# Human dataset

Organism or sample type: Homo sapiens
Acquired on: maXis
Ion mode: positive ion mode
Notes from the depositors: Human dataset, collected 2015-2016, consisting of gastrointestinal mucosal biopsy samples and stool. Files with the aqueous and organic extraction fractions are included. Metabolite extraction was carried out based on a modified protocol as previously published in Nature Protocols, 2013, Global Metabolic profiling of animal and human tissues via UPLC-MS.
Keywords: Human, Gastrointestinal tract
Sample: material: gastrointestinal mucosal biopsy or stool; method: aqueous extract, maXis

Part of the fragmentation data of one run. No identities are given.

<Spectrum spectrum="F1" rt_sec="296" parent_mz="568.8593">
<peak_mz>102.067 120.083 129.105 133.088 146.094 155.099 177.114 185.094 199.121 249.125</peak_mz>
<rel>38.5 19.3 18.8 100.0 19.4 29.1 68.6 21.5 18.7 19.5</rel>
</Spectrum>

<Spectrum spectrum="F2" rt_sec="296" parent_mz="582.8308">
<peak_mz>110.075 120.081 129.103 133.090 136.079 144.078 221.140 226.161 579.825 582.828</peak_mz>
<rel>10.6 11.2 11.3 17.3 15.1 16.5 10.8 20.5 11.7 100.0</rel>
</Spectrum>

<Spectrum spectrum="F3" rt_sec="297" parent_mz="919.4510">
<peak_mz>110.074 184.107 187.072 212.105 238.118 258.110 283.142 397.213 414.238 415.243</peak_mz>
<rel>16.0 16.7 26.0 51.8 20.1 66.0 46.6 28.0 100.0 38.8</rel>
</Spectrum>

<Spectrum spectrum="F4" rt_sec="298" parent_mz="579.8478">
<peak_mz>102.067 120.082 129.103 130.103 133.087 136.079 144.078 146.093 166.087 177.114</peak_mz>
<rel>52.7 52.7 78.1 23.1 100.0 42.7 23.3 25.4 29.0 66.8</rel>
</Spectrum>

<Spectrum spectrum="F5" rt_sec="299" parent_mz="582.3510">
<peak_mz>102.068 110.072 120.080 124.077 129.102 133.086 146.094 155.098 166.093 177.113</peak_mz>
<rel>35.1 15.4 23.8 31.4 19.7 100.0 20.0 30.6 17.2 41.9</rel>
</Spectrum>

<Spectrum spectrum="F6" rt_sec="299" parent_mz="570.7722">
<peak_mz>110.072 120.080 136.076 192.103 207.124 235.119 237.124 265.119 382.190 400.162</peak_mz>
<rel>25.5 18.4 29.1 16.5 16.8 49.7 100.0 21.5 21.1 19.8</rel>
</Spectrum>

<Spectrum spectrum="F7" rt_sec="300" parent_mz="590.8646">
<peak_mz>102.067 110.072 124.081 129.102 133.086 144.080 166.090 175.091 177.114 217.138</peak_mz>
<rel>33.7 32.0 50.1 35.3 100.0 47.2 41.2 35.8 64.4 38.9</rel>
</Spectrum>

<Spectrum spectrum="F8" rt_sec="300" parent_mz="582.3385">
<peak_mz>102.064 124.076 129.100 133.082 134.089 155.094 173.092 177.109 201.122 227.094</peak_mz>
<rel>50.7 59.0 57.8 59.0 52.4 63.2 43.2 100.0 52.4 48.3</rel>
</Spectrum>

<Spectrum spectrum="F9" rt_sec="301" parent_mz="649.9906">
<peak_mz>110.072 111.073 120.079 129.098 169.132 171.112 191.110 201.117 237.121 356.177</peak_mz>
<rel>44.4 27.9 100.0 50.1 39.0 75.2 38.8 27.4 27.2 29.0</rel>
</Spectrum>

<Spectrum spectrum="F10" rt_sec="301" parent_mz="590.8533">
<peak_mz>120.076 123.049 129.100 133.082 144.076 145.059 177.107 201.117 226.149 344.140</peak_mz>
<rel>44.7 32.6 60.3 100.0 59.2 33.2 77.9 78.2 39.7 33.2</rel>
</Spectrum>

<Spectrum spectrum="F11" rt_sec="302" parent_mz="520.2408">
<peak_mz>110.070 120.080 136.074 166.059 192.099 235.116 237.120 238.123 257.136 285.131</peak_mz>
<rel>31.8 19.0 45.9 25.2 21.4 39.1 100.0 17.3 16.3 18.9</rel>
</Spectrum>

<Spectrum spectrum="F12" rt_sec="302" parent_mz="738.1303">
<peak_mz>129.102 132.099 159.089 166.060 203.136 209.136 220.105 237.132 350.216 451.260</peak_mz>
<rel>32.6 39.6 29.0 34.4 42.9 25.7 26.3 100.0 52.6 25.6</rel>
</Spectrum>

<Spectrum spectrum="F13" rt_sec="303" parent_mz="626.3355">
<peak_mz>129.099 133.083 177.107 188.102 541.001 623.023 623.331 623.848 624.023 626.339</peak_mz>
<rel>15.3 20.7 11.3 8.9 16.4 74.3 13.3 9.9 32.8 100.0</rel>
</Spectrum>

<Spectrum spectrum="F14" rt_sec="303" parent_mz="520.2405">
<peak_mz>110.070 120.079 136.074 166.059 192.099 207.119 235.115 237.119 257.134 285.131</peak_mz>
<rel>37.5 24.9 58.1 22.3 21.5 21.8 48.5 100.0 19.2 22.2</rel>
</Spectrum>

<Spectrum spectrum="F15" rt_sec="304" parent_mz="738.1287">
<peak_mz>102.053 129.100 132.099 155.080 159.090 166.059 203.136 209.136 220.104 237.131</peak_mz>
<rel>45.1 64.6 54.4 36.4 33.9 51.6 53.7 41.9 34.2 100.0</rel>
</Spectrum>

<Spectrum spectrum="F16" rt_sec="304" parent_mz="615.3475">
<peak_mz>110.070 120.077 124.080 129.101 133.086 144.072 166.089 177.109 201.123 286.139</peak_mz>
<rel>50.4 55.4 58.2 54.6 100.0 50.9 47.3 56.4 40.5 47.3</rel>
</Spectrum>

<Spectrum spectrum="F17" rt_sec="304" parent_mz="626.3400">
<peak_mz>102.066 129.100 133.084 177.111 477.981 540.997 622.022 623.020 624.020 626.339</peak_mz>
<rel>12.2 9.5 43.8 28.9 9.7 11.2 9.5 100.0 36.1 47.3</rel>
</Spectrum>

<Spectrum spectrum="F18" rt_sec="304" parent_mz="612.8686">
<peak_mz>120.080 129.101 133.084 136.075 144.073 166.083 177.110 201.124 203.063 402.191</peak_mz>
<rel>30.0 53.9 100.0 31.2 42.5 27.5 47.1 27.3 31.6 28.8</rel>
</Spectrum>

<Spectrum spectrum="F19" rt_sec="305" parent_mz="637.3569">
<peak_mz>120.078 129.100 133.084 144.074 155.093 166.088 177.110 213.082 221.132 571.253</peak_mz>
<rel>26.8 15.5 100.0 61.6 21.5 23.4 67.6 22.2 29.7 16.8</rel>
</Spectrum>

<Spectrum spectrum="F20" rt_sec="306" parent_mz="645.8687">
<peak_mz>110.070 129.100 133.083 144.075 166.086 177.109 188.097 210.111 226.150 227.098</peak_mz>
<rel>29.2 63.5 100.0 56.2 36.5 89.1 46.1 25.4 37.7 26.6</rel>
</Spectrum>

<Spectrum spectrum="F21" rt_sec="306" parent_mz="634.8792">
<peak_mz>110.069 120.080 129.099 133.083 144.075 166.090 177.109 213.077 213.096 221.136</peak_mz>
<rel>38.7 28.1 31.6 100.0 19.1 23.5 59.3 15.1 17.9 22.3</rel>
</Spectrum>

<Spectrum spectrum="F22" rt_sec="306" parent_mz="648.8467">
<peak_mz>120.079 129.103 133.083 136.072 144.072 166.090 199.102 211.141 229.148 648.844</peak_mz>
<rel>13.0 20.8 23.0 17.1 22.4 25.2 16.0 11.1 10.8 100.0</rel>
</Spectrum>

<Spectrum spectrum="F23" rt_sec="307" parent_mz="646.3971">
<peak_mz>110.072 124.081 129.104 133.089 144.082 146.099 177.119 188.107 201.085 237.127</peak_mz>
<rel>31.7 48.0 59.4 100.0 38.4 28.3 94.3 29.6 31.0 25.1</rel>
</Spectrum>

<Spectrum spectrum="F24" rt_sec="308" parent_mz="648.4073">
<peak_mz>102.070 110.075 111.076 124.082 129.104 133.088 136.079 146.100 155.102 177.117</peak_mz>
<rel>20.1 16.5 15.8 26.9 43.6 100.0 18.8 14.1 30.0 37.3</rel>
</Spectrum>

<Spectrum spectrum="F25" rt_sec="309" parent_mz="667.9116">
<peak_mz>129.106 133.089 144.080 152.064 155.109 166.094 177.118 221.146 622.046 623.042</peak_mz>
<rel>28.8 95.1 44.9 34.9 27.0 63.8 65.2 38.3 100.0 25.6</rel>
</Spectrum>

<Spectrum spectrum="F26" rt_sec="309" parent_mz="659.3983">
<peak_mz>110.076 120.084 129.104 133.089 144.081 166.095 177.116 209.100 213.096 221.144</peak_mz>
<rel>38.3 39.4 34.8 100.0 48.5 27.4 74.0 30.4 32.4 38.0</rel>
</Spectrum>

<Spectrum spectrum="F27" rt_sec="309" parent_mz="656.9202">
<peak_mz>110.073 120.083 129.107 133.089 144.080 177.116 183.155 209.106 212.105 258.111</peak_mz>
<rel>31.3 42.2 68.7 100.0 51.9 60.1 31.1 48.1 46.7 31.1</rel>
</Spectrum>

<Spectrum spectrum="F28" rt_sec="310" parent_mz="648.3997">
<peak_mz>110.075 120.082 129.106 130.072 133.089 136.078 159.095 177.115 199.105 201.126</peak_mz>
<rel>49.8 65.3 100.0 30.3 59.6 33.4 29.8 34.5 41.2 26.9</rel>
</Spectrum>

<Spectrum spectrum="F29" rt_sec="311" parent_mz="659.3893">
<peak_mz>124.083 129.105 133.088 159.090 177.116 226.160 227.113 229.114 235.121 237.131</peak_mz>
<rel>48.7 100.0 93.2 46.0 61.1 47.4 47.4 39.1 41.3 42.6</rel>
</Spectrum>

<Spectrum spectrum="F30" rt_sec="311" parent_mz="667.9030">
<peak_mz>110.074 120.084 124.083 129.102 133.089 155.105 159.117 166.091 177.115 622.035</peak_mz>
<rel>38.0 70.8 28.5 33.6 100.0 29.2 27.6 33.1 86.2 98.0</rel>
</Spectrum>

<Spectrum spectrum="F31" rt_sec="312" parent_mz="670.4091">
<peak_mz>102.068 110.071 120.081 124.081 129.101 133.087 159.088 177.115 201.124 251.147</peak_mz>
<rel>60.4 68.4 73.8 38.6 91.6 100.0 41.2 61.4 54.2 37.0</rel>
</Spectrum>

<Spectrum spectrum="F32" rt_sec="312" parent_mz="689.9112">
<peak_mz>120.083 124.082 129.104 133.088 144.077 155.079 166.093 177.114 183.148 221.135</peak_mz>
<rel>43.6 31.2 59.0 100.0 60.9 24.0 27.4 69.4 35.7 29.3</rel>
</Spectrum>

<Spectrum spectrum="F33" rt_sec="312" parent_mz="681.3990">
<peak_mz>102.067 110.071 129.105 133.087 144.079 159.075 166.088 177.112 187.147 226.153</peak_mz>
<rel>33.6 63.0 35.5 100.0 34.4 39.1 35.5 55.1 32.2 45.2</rel>
</Spectrum>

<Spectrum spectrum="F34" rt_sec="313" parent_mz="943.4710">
<peak_mz>199.110 251.125 279.119 318.169 319.175 461.225 465.239 608.300 626.304 943.472</peak_mz>
<rel>20.2 19.6 28.2 100.0 16.7 22.9 24.8 29.1 15.7 21.4</rel>
</Spectrum>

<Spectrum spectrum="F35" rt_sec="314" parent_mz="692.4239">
<peak_mz>102.069 110.073 124.081 129.104 133.089 136.076 144.077 177.115 185.096 226.153</peak_mz>
<rel>19.4 19.5 20.4 43.3 100.0 20.0 16.6 56.2 17.1 18.5</rel>
</Spectrum>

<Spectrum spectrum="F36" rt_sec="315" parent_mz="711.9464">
<peak_mz>104.055 110.076 120.086 129.106 133.092 136.081 177.118 187.150 201.129 260.115</peak_mz>
<rel>37.0 28.4 30.3 100.0 58.0 29.3 46.5 33.9 49.4 41.2</rel>
</Spectrum>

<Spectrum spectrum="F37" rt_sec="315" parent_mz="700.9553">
<peak_mz>110.075 120.085 129.107 136.081 149.079 186.131 187.151 201.131 215.145 260.115</peak_mz>
<rel>33.2 31.3 100.0 39.0 29.7 23.2 35.2 23.7 27.9 53.2</rel>
</Spectrum>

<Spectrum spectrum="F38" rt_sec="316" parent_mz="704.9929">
<peak_mz>102.058 110.075 129.106 136.080 149.079 186.131 187.149 215.145 260.115 373.201</peak_mz>
<rel>22.6 23.8 100.0 38.5 23.5 24.8 46.6 25.3 65.1 20.8</rel>
</Spectrum>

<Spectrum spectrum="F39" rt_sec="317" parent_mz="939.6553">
<peak_mz>104.056 129.106 149.078 187.150 201.128 215.145 229.125 243.088 260.114 373.200</peak_mz>
<rel>19.0 40.2 19.0 39.7 24.5 36.0 17.5 19.0 100.0 37.8</rel>
</Spectrum>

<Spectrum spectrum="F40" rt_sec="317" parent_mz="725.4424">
<peak_mz>101.073 110.073 120.083 129.106 133.088 136.079 144.079 166.092 177.117 187.145</peak_mz>
<rel>35.5 27.3 49.8 75.4 100.0 36.3 29.1 38.2 99.5 35.4</rel>
</Spectrum>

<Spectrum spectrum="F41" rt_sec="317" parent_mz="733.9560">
<peak_mz>120.082 129.106 133.089 144.079 155.100 166.095 177.117 201.125 213.092 221.147</peak_mz>
<rel>36.6 100.0 89.0 61.8 43.1 44.2 92.2 34.8 33.9 41.1</rel>
</Spectrum>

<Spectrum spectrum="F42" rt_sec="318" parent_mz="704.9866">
<peak_mz>110.073 120.083 129.105 136.079 149.077 186.127 187.147 215.143 260.112 373.193</peak_mz>
<rel>22.0 22.3 100.0 34.2 27.3 21.4 43.4 21.5 58.7 21.7</rel>
</Spectrum>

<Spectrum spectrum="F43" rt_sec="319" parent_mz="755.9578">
<peak_mz>110.074 120.083 129.102 133.089 136.077 144.079 166.092 177.115 188.106 213.094</peak_mz>
<rel>30.8 43.5 49.2 100.0 45.0 56.2 46.2 56.5 39.7 30.3</rel>
</Spectrum>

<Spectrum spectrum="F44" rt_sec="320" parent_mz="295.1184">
<peak_mz>107.091 119.087 134.099 145.092 146.098 149.049 158.100 159.109 192.096 193.112</peak_mz>
<rel>27.4 21.9 75.3 64.2 49.6 38.2 47.7 28.0 100.0 20.8</rel>
</Spectrum>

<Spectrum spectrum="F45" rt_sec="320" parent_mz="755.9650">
<peak_mz>120.085 129.105 133.090 144.079 157.138 159.086 177.115 181.102 213.089 221.145</peak_mz>
<rel>43.2 51.6 100.0 25.7 15.6 16.5 23.2 17.5 16.3 21.1</rel>
</Spectrum>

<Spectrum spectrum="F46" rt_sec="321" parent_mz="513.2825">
<peak_mz>102.065 124.075 129.096 133.082 144.071 146.091 177.107 349.167 437.217 511.590</peak_mz>
<rel>41.0 30.9 25.9 100.0 41.5 21.9 98.8 18.9 23.8 21.4</rel>
</Spectrum>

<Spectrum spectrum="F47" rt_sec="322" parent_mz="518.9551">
<peak_mz>89.057 102.064 124.078 133.082 144.074 155.095 166.082 174.068 177.105 221.131</peak_mz>
<rel>16.8 42.7 25.9 100.0 31.2 19.7 19.8 16.3 55.8 21.3</rel>
</Spectrum>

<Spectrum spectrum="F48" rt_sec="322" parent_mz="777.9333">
<peak_mz>110.067 120.077 129.098 133.081 136.072 177.106 187.138 221.128 260.096 284.154</peak_mz>
<rel>24.0 37.2 100.0 74.6 31.8 50.8 27.7 21.3 40.1 21.1</rel>
</Spectrum>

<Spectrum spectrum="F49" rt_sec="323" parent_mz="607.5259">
<peak_mz>120.076 129.096 136.071 181.096 192.068 209.095 248.151 280.129 446.242 466.182</peak_mz>
<rel>65.4 28.5 87.2 37.9 26.5 100.0 45.4 37.3 52.3 34.3</rel>
</Spectrum>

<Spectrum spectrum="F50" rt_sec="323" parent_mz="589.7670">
<peak_mz>110.067 120.076 136.071 181.098 209.096 266.113 269.114 343.153 395.152 446.239</peak_mz>
<rel>100.0 77.1 77.9 76.6 78.3 50.4 45.1 96.2 49.2 51.4</rel>
</Spectrum>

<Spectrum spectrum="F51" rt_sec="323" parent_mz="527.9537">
<peak_mz>102.064 110.068 124.075 133.079 144.074 146.088 155.087 177.105 237.113 437.216</peak_mz>
<rel>43.4 15.4 29.5 100.0 45.0 27.6 28.1 59.0 14.8 16.9</rel>
</Spectrum>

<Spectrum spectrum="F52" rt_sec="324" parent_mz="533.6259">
<peak_mz>102.061 120.077 133.081 134.084 144.070 166.084 177.105 188.096 221.131 525.261</peak_mz>
<rel>27.7 30.6 100.0 29.5 46.4 35.7 67.1 32.8 40.5 22.3</rel>
</Spectrum>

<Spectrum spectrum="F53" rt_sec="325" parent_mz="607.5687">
<peak_mz>110.075 120.084 136.081 181.112 192.082 201.095 209.109 248.167 446.273 466.216</peak_mz>
<rel>31.5 62.6 81.4 29.1 37.7 25.3 100.0 25.3 42.8 33.1</rel>
</Spectrum>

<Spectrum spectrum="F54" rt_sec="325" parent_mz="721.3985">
<peak_mz>110.074 120.084 129.106 132.104 136.079 143.123 171.118 191.124 233.159 242.154</peak_mz>
<rel>38.2 94.3 22.9 22.9 34.1 25.1 100.0 34.8 22.6 37.6</rel>
</Spectrum>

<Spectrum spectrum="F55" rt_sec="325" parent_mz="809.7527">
<peak_mz>110.074 120.084 129.106 133.090 136.081 159.097 177.117 181.110 209.109 280.144</peak_mz>
<rel>62.8 44.4 100.0 74.9 83.7 59.0 58.6 60.1 88.3 40.3</rel>
</Spectrum>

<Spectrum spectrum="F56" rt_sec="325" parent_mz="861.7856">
<peak_mz>110.074 120.084 129.105 209.109 248.168 337.207 365.203 436.242 446.273 861.787</peak_mz>
<rel>53.1 42.2 31.1 29.3 60.6 46.5 55.8 41.3 65.8 100.0</rel>
</Spectrum>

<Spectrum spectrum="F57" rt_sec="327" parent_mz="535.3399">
<peak_mz>102.071 115.085 120.083 124.085 133.091 136.079 144.080 146.098 168.111 177.117</peak_mz>
<rel>36.4 13.8 17.4 20.6 100.0 12.6 35.3 13.3 15.2 54.2</rel>
</Spectrum>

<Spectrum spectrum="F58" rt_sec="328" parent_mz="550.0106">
<peak_mz>102.069 124.084 129.109 131.068 133.090 144.079 146.097 155.102 177.117 221.138</peak_mz>
<rel>91.1 32.1 12.6 15.6 100.0 16.1 20.8 25.0 59.4 15.5</rel>
</Spectrum>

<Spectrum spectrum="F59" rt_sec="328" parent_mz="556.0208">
<peak_mz>102.070 124.084 131.076 133.089 144.080 155.106 166.094 168.111 177.117 233.080</peak_mz>
<rel>73.2 30.8 16.6 100.0 32.9 19.3 15.1 14.7 67.2 14.8</rel>
</Spectrum>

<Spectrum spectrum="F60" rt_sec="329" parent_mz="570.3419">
<peak_mz>102.070 124.083 133.089 139.058 144.083 146.098 155.101 166.093 177.118 221.143</peak_mz>
<rel>54.3 23.4 100.0 16.2 69.8 17.2 18.0 39.1 85.6 25.6</rel>
</Spectrum>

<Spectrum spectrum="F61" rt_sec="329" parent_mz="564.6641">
<peak_mz>102.066 124.079 133.085 134.089 144.074 146.092 155.098 175.094 177.108 221.132</peak_mz>
<rel>56.7 40.6 100.0 12.0 13.7 20.7 17.2 14.0 39.1 12.0</rel>
</Spectrum>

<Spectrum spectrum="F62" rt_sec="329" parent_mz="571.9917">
<peak_mz>102.067 124.081 133.085 144.075 146.091 177.111 188.103 221.133 349.180 569.969</peak_mz>
<rel>34.7 21.2 100.0 20.5 15.7 54.6 20.7 18.7 14.1 13.7</rel>
</Spectrum>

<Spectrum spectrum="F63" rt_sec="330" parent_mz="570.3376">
<peak_mz>102.067 124.080 133.084 144.075 155.099 166.089 177.109 221.133 393.206 481.258</peak_mz>
<rel>41.7 24.2 100.0 36.1 21.2 18.2 52.4 15.7 15.6 15.0</rel>
</Spectrum>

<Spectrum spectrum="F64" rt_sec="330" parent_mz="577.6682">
<peak_mz>102.067 124.078 133.085 144.076 146.092 166.086 175.098 177.111 210.120 221.136</peak_mz>
<rel>28.7 14.1 100.0 38.8 17.8 26.5 12.5 57.0 14.8 20.0</rel>
</Spectrum>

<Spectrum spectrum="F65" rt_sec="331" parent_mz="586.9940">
<peak_mz>102.065 124.078 133.083 144.074 146.089 155.095 166.086 177.108 188.099 221.133</peak_mz>
<rel>52.6 36.6 100.0 45.0 18.9 19.5 13.7 75.9 15.6 22.8</rel>
</Spectrum>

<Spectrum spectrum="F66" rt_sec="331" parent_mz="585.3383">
<peak_mz>102.064 124.078 133.083 134.085 144.075 166.085 168.101 177.109 188.101 221.134</peak_mz>
<rel>31.7 48.1 100.0 14.5 39.2 15.6 20.7 64.2 21.2 18.6</rel>
</Spectrum>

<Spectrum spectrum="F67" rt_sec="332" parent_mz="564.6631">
<peak_mz>102.065 124.076 129.100 133.084 134.086 146.090 173.123 174.059 177.109 243.138</peak_mz>
<rel>88.4 40.2 23.6 100.0 24.2 29.9 31.3 24.6 58.9 24.0</rel>
</Spectrum>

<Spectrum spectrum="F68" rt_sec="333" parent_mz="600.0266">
<peak_mz>102.069 124.083 133.088 144.079 155.103 166.094 177.115 188.103 221.142 525.293</peak_mz>
<rel>39.5 29.7 100.0 44.6 25.5 22.9 75.5 14.3 40.0 14.8</rel>
</Spectrum>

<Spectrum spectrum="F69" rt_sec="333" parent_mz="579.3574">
<peak_mz>102.068 120.079 124.080 129.102 133.089 134.091 146.095 155.104 177.114 329.149</peak_mz>
<rel>27.7 10.4 20.8 9.2 100.0 14.1 14.4 18.7 38.7 9.3</rel>
</Spectrum>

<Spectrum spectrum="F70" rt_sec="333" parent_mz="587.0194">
<peak_mz>102.070 124.083 129.105 133.089 144.080 157.135 159.092 177.116 209.109 221.140</peak_mz>
<rel>27.0 25.8 22.2 100.0 22.7 22.9 20.7 75.7 19.8 20.6</rel>
</Spectrum>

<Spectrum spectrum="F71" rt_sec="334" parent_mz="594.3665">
<peak_mz>102.068 117.093 124.081 133.088 136.079 146.096 168.111 177.114 188.107 343.168</peak_mz>
<rel>63.3 12.2 55.7 100.0 10.4 21.2 10.6 44.7 11.5 15.1</rel>
</Spectrum>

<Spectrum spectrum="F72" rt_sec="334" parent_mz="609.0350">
<peak_mz>102.068 124.083 133.088 144.078 146.096 155.100 166.092 175.102 177.114 221.141</peak_mz>
<rel>46.2 27.6 100.0 18.1 9.5 17.4 15.8 9.8 48.0 11.4</rel>
</Spectrum>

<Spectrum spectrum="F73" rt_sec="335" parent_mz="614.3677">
<peak_mz>102.068 124.082 133.088 144.079 155.103 166.093 177.114 188.105 221.143 349.196</peak_mz>
<rel>28.6 16.9 100.0 44.7 24.5 14.7 76.3 12.2 16.7 12.3</rel>
</Spectrum>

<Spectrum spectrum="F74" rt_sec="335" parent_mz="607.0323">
<peak_mz>102.069 124.082 133.087 144.080 146.096 155.100 168.107 177.113 199.120 221.142</peak_mz>
<rel>64.3 26.6 100.0 16.4 43.4 23.5 10.6 66.0 11.9 13.0</rel>
</Spectrum>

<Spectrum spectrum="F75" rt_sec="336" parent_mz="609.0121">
<peak_mz>102.065 124.076 133.082 136.071 144.072 146.086 155.094 166.084 177.105 221.135</peak_mz>
<rel>49.9 49.2 100.0 14.0 20.0 24.9 23.3 15.6 42.2 19.3</rel>
</Spectrum>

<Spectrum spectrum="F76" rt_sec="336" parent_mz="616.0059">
<peak_mz>102.064 111.068 120.076 124.076 133.081 144.073 146.088 166.083 177.105 221.133</peak_mz>
<rel>32.5 23.7 20.5 37.8 100.0 41.7 16.6 18.1 40.3 23.8</rel>
</Spectrum>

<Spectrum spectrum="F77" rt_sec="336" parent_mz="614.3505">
<peak_mz>102.063 120.078 124.075 133.081 136.073 144.069 146.089 177.106 213.084 349.172</peak_mz>
<rel>32.2 14.8 18.2 100.0 13.4 36.0 27.8 25.2 14.4 17.4</rel>
</Spectrum>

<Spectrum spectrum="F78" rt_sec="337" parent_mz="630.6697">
<peak_mz>102.065 120.076 124.077 129.097 133.082 134.083 144.073 146.089 166.086 177.106</peak_mz>
<rel>28.6 25.2 36.4 20.5 100.0 19.6 51.5 18.2 33.4 62.5</rel>
</Spectrum>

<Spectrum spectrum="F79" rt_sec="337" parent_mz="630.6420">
<peak_mz>102.059 120.069 129.089 133.074 136.064 144.063 146.081 177.097 221.117 525.229</peak_mz>
<rel>33.8 31.9 26.0 100.0 43.8 66.6 29.0 68.2 24.9 29.4</rel>
</Spectrum>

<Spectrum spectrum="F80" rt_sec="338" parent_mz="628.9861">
<peak_mz>102.058 110.061 124.069 133.074 144.064 155.084 166.070 169.118 177.095 188.082</peak_mz>
<rel>38.9 21.6 39.6 100.0 22.6 17.3 25.4 18.0 84.4 18.9</rel>
</Spectrum>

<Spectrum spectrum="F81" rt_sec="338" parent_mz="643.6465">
<peak_mz>102.057 124.069 129.091 133.073 136.063 144.062 166.074 177.095 188.086 221.116</peak_mz>
<rel>36.7 36.2 27.2 100.0 22.3 34.2 36.9 71.3 20.2 18.8</rel>
</Spectrum>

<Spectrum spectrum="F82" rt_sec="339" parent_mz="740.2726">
<peak_mz>102.042 120.065 136.058 159.070 171.092 199.083 248.128 258.076 318.125 446.203</peak_mz>
<rel>46.9 87.1 100.0 48.5 41.6 41.4 40.7 73.3 61.4 53.0</rel>
</Spectrum>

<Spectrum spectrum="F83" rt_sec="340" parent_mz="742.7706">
<peak_mz>110.057 120.065 129.086 136.059 159.071 171.089 199.083 258.077 318.124 446.204</peak_mz>
<rel>30.0 100.0 32.1 79.2 60.1 38.8 31.5 53.2 67.9 42.9</rel>
</Spectrum>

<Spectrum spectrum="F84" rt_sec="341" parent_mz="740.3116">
<peak_mz>110.063 120.072 129.094 136.066 159.080 171.099 199.093 258.090 318.142 446.228</peak_mz>
<rel>37.5 100.0 44.7 65.4 50.1 42.7 39.6 51.8 50.9 36.7</rel>
</Spectrum>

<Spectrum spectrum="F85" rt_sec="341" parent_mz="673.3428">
<peak_mz>102.062 120.073 124.071 133.076 144.066 146.083 166.076 177.099 188.088 210.101</peak_mz>
<rel>33.7 16.6 31.7 100.0 49.2 20.1 17.2 68.7 15.4 15.4</rel>
</Spectrum>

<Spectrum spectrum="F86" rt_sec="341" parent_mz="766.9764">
<peak_mz>110.064 120.073 129.093 136.068 171.101 181.093 199.093 209.087 221.097 318.141</peak_mz>
<rel>40.8 44.2 64.6 42.9 45.9 40.2 44.4 100.0 34.7 77.1</rel>
</Spectrum>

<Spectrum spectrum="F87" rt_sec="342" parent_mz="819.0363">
<peak_mz>110.068 120.076 171.107 199.100 221.106 300.145 318.154 337.186 365.181 436.215</peak_mz>
<rel>21.6 29.2 32.9 38.3 21.7 19.6 100.0 23.4 35.1 17.5</rel>
</Spectrum>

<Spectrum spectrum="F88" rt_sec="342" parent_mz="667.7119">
<peak_mz>102.063 124.076 129.100 131.070 133.082 144.072 146.090 155.093 177.106 622.005</peak_mz>
<rel>47.7 30.0 19.8 16.2 100.0 26.3 23.6 27.8 61.2 36.6</rel>
</Spectrum>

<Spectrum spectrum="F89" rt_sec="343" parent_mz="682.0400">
<peak_mz>102.065 124.077 133.081 134.084 144.072 146.087 155.093 159.086 175.093 177.106</peak_mz>
<rel>40.8 34.3 100.0 14.7 31.8 30.9 26.4 13.8 15.2 51.7</rel>
</Spectrum>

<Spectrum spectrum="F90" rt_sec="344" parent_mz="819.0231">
<peak_mz>110.066 120.075 171.104 199.098 221.102 300.139 318.150 319.152 337.179 365.174</peak_mz>
<rel>34.4 37.2 37.6 44.2 20.4 21.6 100.0 22.1 20.4 21.7</rel>
</Spectrum>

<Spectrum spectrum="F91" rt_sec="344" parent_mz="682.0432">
<peak_mz>102.061 110.067 120.075 124.075 129.095 133.081 146.086 166.081 175.087 177.103</peak_mz>
<rel>27.5 16.5 23.9 39.0 29.3 100.0 33.9 21.9 18.0 57.7</rel>
</Spectrum>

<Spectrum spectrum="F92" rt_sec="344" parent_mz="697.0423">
<peak_mz>102.062 120.074 124.076 129.098 133.079 136.067 144.069 146.087 155.091 177.103</peak_mz>
<rel>37.5 24.4 31.8 20.9 100.0 21.2 21.6 32.5 29.6 82.4</rel>
</Spectrum>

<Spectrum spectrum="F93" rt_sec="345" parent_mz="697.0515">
<peak_mz>102.062 110.066 120.075 124.074 133.081 136.070 146.086 155.092 177.106 221.127</peak_mz>
<rel>30.7 14.6 13.6 22.9 100.0 14.1 27.2 23.2 25.9 13.1</rel>
</Spectrum>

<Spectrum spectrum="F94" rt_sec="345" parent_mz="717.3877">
<peak_mz>102.061 120.075 124.074 129.096 133.080 144.070 152.055 166.082 177.103 221.129</peak_mz>
<rel>21.9 30.0 31.8 26.7 100.0 68.5 21.4 45.7 59.6 35.5</rel>
</Spectrum>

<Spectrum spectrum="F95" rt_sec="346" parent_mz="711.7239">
<peak_mz>102.063 124.075 129.096 133.080 136.071 144.072 146.088 155.092 166.081 177.103</peak_mz>
<rel>51.1 48.8 23.0 100.0 21.3 37.3 23.2 28.7 21.0 75.4</rel>
</Spectrum>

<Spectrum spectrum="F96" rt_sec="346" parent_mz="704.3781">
<peak_mz>120.077 124.075 129.096 133.080 144.071 166.081 170.089 173.119 177.103 221.130</peak_mz>
<rel>48.4 37.8 86.1 100.0 82.6 51.0 27.2 31.6 58.3 29.3</rel>
</Spectrum>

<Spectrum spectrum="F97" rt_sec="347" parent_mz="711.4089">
<peak_mz>102.065 120.080 124.078 129.099 131.066 133.084 136.073 144.071 146.090 177.108</peak_mz>
<rel>24.8 44.4 33.3 47.2 27.1 100.0 52.7 23.5 56.1 65.8</rel>
</Spectrum>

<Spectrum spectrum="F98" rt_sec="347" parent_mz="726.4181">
<peak_mz>102.066 120.078 124.078 129.100 133.083 144.074 146.091 155.095 177.109 221.129</peak_mz>
<rel>48.8 27.3 29.7 30.3 100.0 35.0 40.4 31.6 75.3 21.9</rel>
</Spectrum>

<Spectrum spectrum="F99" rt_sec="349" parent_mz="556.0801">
<peak_mz>102.068 124.080 131.070 133.086 134.089 144.076 146.093 155.099 166.093 177.112</peak_mz>
<rel>46.8 40.5 15.7 100.0 10.2 14.9 26.5 17.8 14.3 59.3</rel>
</Spectrum>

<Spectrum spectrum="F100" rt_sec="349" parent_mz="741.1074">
<peak_mz>102.068 120.079 124.082 129.101 133.085 136.078 144.077 155.098 166.091 177.111</peak_mz>
<rel>43.8 18.8 18.4 21.4 100.0 22.6 29.5 18.9 33.3 53.9</rel>
</Spectrum>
